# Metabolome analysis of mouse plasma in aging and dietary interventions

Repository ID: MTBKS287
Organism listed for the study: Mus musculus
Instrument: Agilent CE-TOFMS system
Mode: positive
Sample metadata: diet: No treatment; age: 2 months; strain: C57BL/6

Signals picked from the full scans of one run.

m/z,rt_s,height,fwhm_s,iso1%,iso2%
182.033,1200,3.2e3,12,-,-
297.238,1200,2.6e3,9,-,-
66.983,1201,3.2e3,5,-,-
97.212,1201,2.5e3,5,-,-
66.028,1202,8.9e3,23,-,-
66.940,1203,3.3e3,8,-,-
297.245,1203,2.6e3,19,-,-
135.002,1205,6.3e3,35,-,-
165.058,1205,3.4e3,431,-,-
66.230,1207,7.9e3,9,-,-
68.997,1208,5.4e3,10,-,-
83.149,1208,2.9e3,9,-,-
66.709,1209,3.9e3,5,-,-
66.822,1209,3.4e3,9,-,-
74.135,1210,2.9e3,10,-,-
67.238,1210,2.7e3,5,-,-
66.160,1213,1.3e4,13,-,-
111.995,1213,2.6e3,8,-,-
151.090,1213,4.0e3,107,-,-
162.995,1213,3.8e3,7,-,-
66.945,1215,3.1e3,5,-,-
67.304,1215,2.5e3,9,-,-
83.149,1216,2.7e3,5,-,-
67.162,1217,3.2e3,5,-,-
204.032,1217,3.0e3,8,-,-
66.733,1218,4.1e3,7,-,-
87.080,1219,2.5e3,9,-,-
66.841,1220,3.4e3,6,-,-
68.021,1223,4.1e3,31,-,-
66.028,1223,8.3e3,4,-,-
117.010,1223,2.6e3,6,-,-
83.035,1224,2.7e3,1881,-,-
67.290,1225,2.6e3,5,-,-
67.238,1226,2.7e3,9,-,-
183.211,1227,2.5e3,19,-,-
197.229,1227,2.4e3,30,-,-
67.313,1228,2.6e3,17,-,-
132.066,1229,7.4e3,7,-,-
162.990,1229,4.0e3,5,-,-
66.277,1230,6.9e3,10,-,-
